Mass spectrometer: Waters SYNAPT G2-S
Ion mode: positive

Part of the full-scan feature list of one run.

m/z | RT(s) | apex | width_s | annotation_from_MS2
506.0956 | 757 | 2.0e4 | 18 |
209.0043 | 757 | 1.4e4 | 12 |
479.2435 | 757 | 1.1e4 | 17 |
288.0638 | 757 | 9.0e3 | 12 |
527.1557 | 761 | 2.2e6 | 12 |
543.1296 | 761 | 7.9e5 | 12 |
526.1713 | 761 | 1.7e5 | 17 |
542.1449 | 761 | 6.6e4 | 17 |
486.1789 | 761 | 5.2e4 | 17 |
504.1893 | 761 | 3.9e4 | 17 |
180.0871 | 761 | 1.9e4 | 21 |
162.0759 | 761 | 1.0e4 | 17 |
324.1279 | 761 | 9.0e3 | 17 |
123.0551 | 766 | 1.7e4 | 12 |
246.0965 | 766 | 1.7e4 | 16 |
246.1806 | 766 | 8.9e3 | 25 |
144.0654 | 766 | 7.8e3 | 12 |
508.0000 | 770 | 1.8e4 | 26 |
232.0362 | 782 | 1.9e4 | 12 |
771.2590 | 782 | 1.9e4 | 25 |
151.0865 | 782 | 1.1e4 | 12 |
104.1070 | 787 | 1.7e5 | 14 |
184.0732 | 791 | 3.2e6 | 17 | C5H15NO4P+
124.9998 | 791 | 1.8e5 | 17 |
146.9815 | 791 | 2.8e4 | 17 |
250.0926 | 800 | 1.1e4 | 16 |
295.1485 | 800 | 7.9e3 | 21 |
526.1709 | 803 | 1.5e4 | 21 |
504.1892 | 803 | 7.7e3 | 16 |
599.1123 | 808 | 2.3e4 | 115 |
542.1452 | 808 | 1.6e4 | 21 |
791.1536 | 817 | 1.2e4 | 110 |
681.1904 | 826 | 1.5e4 | 115 |
746.2075 | 829 | 1.7e4 | 12 |
730.2305 | 829 | 1.5e4 | 17 |
704.1968 | 833 | 6.6e4 | 16 |
688.2225 | 833 | 6.1e4 | 16 |
666.2409 | 833 | 5.0e4 | 16 |
648.2306 | 833 | 1.6e4 | 12 |
763.2713 | 838 | 2.4e4 | 21 |
799.5743 | 838 | 2.4e4 | 12 |
799.5246 | 838 | 2.3e4 | 25 |
839.5503 | 838 | 2.1e4 | 17 |
839.4007 | 838 | 2.1e4 | 14 |
763.1820 | 838 | 2.0e4 | 17 |
839.3544 | 838 | 2.0e4 | 25 |
763.2299 | 838 | 2.0e4 | 14 |
763.1352 | 838 | 1.9e4 | 17 |
839.5028 | 838 | 1.9e4 | 21 |
799.4327 | 838 | 1.6e4 | 17 |
799.3822 | 838 | 1.4e4 | 17 |
839.6047 | 838 | 1.4e4 | 21 |
763.3682 | 838 | 1.1e4 | 21 |
799.3317 | 838 | 1.1e4 | 21 |
839.4614 | 838 | 1.0e4 | 26 |
785.5976 | 838 | 9.7e3 | 12 |
839.1990 | 838 | 9.0e3 | 21 |
689.2073 | 842 | 6.2e5 | 14 |
705.1812 | 842 | 5.1e5 | 14 |
839.4476 | 842 | 1.7e4 | 21 |
799.4756 | 842 | 1.4e4 | 26 |
808.7934 | 847 | 1.2e4 | 26 |
808.8929 | 847 | 1.1e4 | 21 |
808.6943 | 847 | 8.5e3 | 14 |
808.7479 | 847 | 8.5e3 | 17 |
792.0728 | 871 | 9.7e3 | 26 |
679.0618 | 871 | 8.8e3 | 17 |
828.2930 | 892 | 1.5e4 | 30 |
770.7304 | 892 | 1.3e4 | 21 |
660.9103 | 892 | 1.1e4 | 16 |
660.7694 | 892 | 1.0e4 | 21 |
770.5605 | 892 | 9.0e3 | 16 |
605.3063 | 915 | 2.8e4 | 16 |
615.0864 | 918 | 7.4e4 | 101 |
404.1733 | 918 | 1.6e4 | 21 |
172.1079 | 918 | 1.3e4 | 17 |
360.1841 | 918 | 7.9e3 | 21 |
832.2367 | 922 | 5.1e4 | 34 |
266.1590 | 927 | 1.3e4 | 24 |
203.1500 | 935 | 1.2e5 | 33 |
158.1285 | 935 | 9.5e3 | 38 |
451.0977 | 935 | 9.3e3 | 63 |
116.0705 | 935 | 8.1e3 | 46 |
594.1577 | 944 | 2.6e5 | 226 |
596.1632 | 956 | 1.7e4 | 226 |
822.7496 | 956 | 9.2e3 | 24 |
796.7347 | 956 | 8.6e3 | 24 |
577.1311 | 960 | 2.5e5 | 250 |
551.5001 | 960 | 8.4e3 | 33 |
824.7651 | 965 | 9.4e3 | 33 |
429.1160 | 977 | 8.5e4 | 212 | C22H21O9+
550.6257 | 1010 | 7.8e3 | 134 |
684.1995 | 1032 | 9.5e4 | 218 |
758.2180 | 1032 | 7.3e4 | 209 |
761.2158 | 1032 | 2.0e4 | 227 |
226.1797 | 1039 | 1.0e4 | 260 |
685.2012 | 1044 | 6.1e4 | 222 |
760.2157 | 1044 | 4.3e4 | 243 |
355.0686 | 1044 | 2.5e4 | 238 |
281.0503 | 1044 | 1.8e4 | 234 |
341.0168 | 1044 | 9.6e3 | 229 |
762.2148 | 1044 | 9.3e3 | 209 |
209.1534 | 1044 | 8.6e3 | 248 |
610.1811 | 1047 | 9.9e4 | 210 |
686.1987 | 1047 | 4.5e4 | 214 |
612.1797 | 1047 | 3.9e4 | 214 |
536.1624 | 1047 | 2.3e4 | 184 |
538.1610 | 1047 | 8.2e3 | 179 |
611.1819 | 1061 | 5.5e4 | 214 |
537.1632 | 1064 | 1.1e4 | 197 |
688.1967 | 1073 | 8.6e3 | 201 |
792.1579 | 1178 | 8.0e3 | 189 |
